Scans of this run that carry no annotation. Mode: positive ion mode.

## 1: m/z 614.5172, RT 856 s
peakList = [(83.087, 1), (100.113, 22), (252.981, 1), (267.000, 1), (281.014, 4), (295.030, 1), (309.047, 1), (549.326, 1), (551.311, 1), (563.347, 4), (579.373, 6), (579.539, 1), (597.391, 3), (597.453, 1), (597.477, 1), (614.515, 100)]

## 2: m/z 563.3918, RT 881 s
peakList = [(88.113, 13), (89.118, 1), (100.114, 1), (173.076, 4), (173.088, 1), (268.121, 1), (393.234, 4), (413.262, 18), (476.284, 5), (503.118, 2), (503.251, 1), (503.298, 3), (563.388, 100)]

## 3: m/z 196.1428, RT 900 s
peakList = [(69.962, 12), (71.942, 9), (112.051, 24), (113.951, 100), (137.108, 5), (154.098, 34), (154.977, 99), (179.095, 8), (196.145, 86)]

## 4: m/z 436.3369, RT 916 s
peakList = [(57.072, 1), (84.082, 2), (88.113, 8), (100.113, 3), (113.132, 1), (127.086, 2), (149.023, 42), (167.033, 6), (261.150, 2), (263.053, 3), (271.978, 4), (279.160, 7), (337.186, 2), (348.040, 2), (349.177, 2), (349.224, 3), (352.198, 2), (353.178, 3), (353.211, 6), (375.973, 2), (391.284, 47), (419.246, 2), (419.320, 7), (436.343, 100)]

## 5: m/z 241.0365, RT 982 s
peakList = [(98.976, 28), (127.086, 4), (128.089, 6), (140.002, 13), (180.978, 100), (181.017, 4), (199.143, 5), (200.060, 4), (241.035, 6)]

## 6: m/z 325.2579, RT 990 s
peakList = [(84.082, 7), (88.113, 100), (127.087, 5), (181.060, 3), (182.127, 4), (196.143, 7), (208.169, 5), (210.160, 3), (222.974, 5), (223.108, 16), (224.178, 5), (238.156, 20), (242.147, 3), (242.187, 15), (264.989, 15), (265.167, 5), (265.995, 3), (283.175, 10), (308.258, 5), (325.259, 80)]

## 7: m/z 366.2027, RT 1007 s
peakList = [(88.113, 52), (201.047, 10), (223.107, 5), (279.093, 100), (282.181, 3), (366.201, 40)]

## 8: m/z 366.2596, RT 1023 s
peakList = [(88.113, 55), (201.047, 10), (223.108, 4), (279.094, 100), (282.181, 3), (331.250, 3), (366.265, 20)]

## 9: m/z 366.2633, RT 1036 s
peakList = [(88.113, 60), (201.045, 9), (223.107, 4), (279.093, 100), (282.181, 3), (324.191, 3), (366.260, 26)]

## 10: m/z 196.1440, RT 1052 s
peakList = [(54.941, 3), (69.963, 14), (71.943, 10), (73.031, 3), (112.051, 25), (113.951, 100), (137.032, 4), (137.109, 7), (151.092, 3), (154.058, 4), (154.096, 26), (154.977, 97), (179.096, 9), (179.126, 3), (196.144, 81)]

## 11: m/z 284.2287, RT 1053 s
peakList = [(84.083, 6), (88.113, 100), (100.041, 4), (100.113, 5), (114.961, 8), (127.087, 4), (141.066, 3), (142.088, 4), (143.155, 3), (155.083, 5), (159.150, 3), (165.004, 5), (179.994, 8), (183.075, 5), (183.112, 7), (197.096, 4), (197.129, 6), (197.148, 4), (198.995, 5), (199.182, 14), (199.967, 5), (200.139, 4), (201.158, 6), (224.139, 9), (225.121, 7), (225.158, 3), (239.145, 7), (242.151, 7), (242.180, 6), (249.189, 6), (266.188, 6), (267.144, 5), (267.162, 5), (267.196, 4), (267.236, 4), (284.231, 63)]

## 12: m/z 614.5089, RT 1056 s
peakList = [(83.087, 1), (100.113, 22), (266.999, 1), (281.016, 4), (295.029, 1), (489.056, 1), (549.320, 1), (551.301, 1), (563.346, 6), (579.372, 6), (579.528, 1), (597.383, 2), (597.456, 2), (614.516, 100)]

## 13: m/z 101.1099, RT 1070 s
peakList = [(54.044, 1), (55.057, 11), (56.061, 19), (59.063, 32), (60.047, 1), (83.088, 2), (84.091, 24), (101.110, 100)]

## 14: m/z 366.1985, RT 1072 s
peakList = [(84.083, 4), (88.114, 29), (100.112, 4), (201.047, 11), (223.072, 3), (223.111, 10), (265.131, 9), (279.093, 100), (282.183, 8), (283.132, 3), (283.180, 3), (296.915, 6), (314.926, 8), (324.202, 4), (348.982, 3), (366.203, 47)]

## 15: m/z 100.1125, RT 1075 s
peakList = [(53.042, 5), (55.058, 100), (83.088, 67), (100.115, 50)]

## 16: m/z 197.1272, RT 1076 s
peakList = [(56.967, 4), (81.072, 3), (113.035, 53), (136.923, 6), (141.091, 12), (152.925, 7), (155.043, 20), (155.083, 63), (155.122, 5), (180.077, 9), (197.131, 100)]

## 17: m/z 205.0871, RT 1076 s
peakList = [(84.994, 29), (88.074, 27), (98.100, 9), (103.007, 46), (118.088, 100), (118.124, 26), (127.966, 11), (128.962, 35), (143.086, 23), (162.130, 9), (164.916, 65), (169.966, 50), (170.118, 25), (186.998, 13)]

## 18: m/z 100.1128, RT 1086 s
peakList = [(53.042, 4), (55.058, 100), (83.088, 71), (100.114, 61)]

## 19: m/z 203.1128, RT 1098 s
peakList = [(82.999, 93), (98.097, 3), (101.009, 76), (101.049, 4), (101.951, 5), (102.096, 7), (102.969, 7), (111.003, 5), (125.022, 6), (142.995, 6), (143.021, 20), (143.034, 3), (143.055, 100), (143.095, 6), (151.069, 4), (161.066, 8), (161.096, 7), (161.976, 5), (175.138, 4), (188.132, 5), (203.110, 38)]

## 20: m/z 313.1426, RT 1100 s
peakList = [(91.054, 87), (100.115, 4), (149.023, 100), (205.084, 30), (212.132, 7), (239.069, 6), (296.191, 4), (313.144, 38)]

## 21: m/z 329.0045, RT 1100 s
peakList = [(80.973, 4), (98.985, 100), (100.112, 3), (162.933, 5), (174.992, 41), (176.987, 17), (214.958, 6), (251.002, 18), (252.997, 33), (270.142, 11), (312.163, 5), (329.005, 93)]

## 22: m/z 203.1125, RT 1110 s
peakList = [(59.063, 3), (82.999, 94), (84.001, 4), (101.008, 76), (101.950, 4), (101.970, 6), (102.092, 4), (102.970, 4), (123.078, 4), (143.017, 19), (143.035, 5), (143.055, 100), (161.094, 4), (162.007, 6), (173.103, 4), (186.074, 5), (203.113, 35)]

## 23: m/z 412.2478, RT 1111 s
peakList = [(83.087, 6), (88.115, 5), (100.113, 82), (325.285, 10), (412.249, 100)]

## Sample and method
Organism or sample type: Homo sapiens
Method: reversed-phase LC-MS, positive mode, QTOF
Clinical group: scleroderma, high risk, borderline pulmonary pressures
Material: plasma
Treatment: rest
Project: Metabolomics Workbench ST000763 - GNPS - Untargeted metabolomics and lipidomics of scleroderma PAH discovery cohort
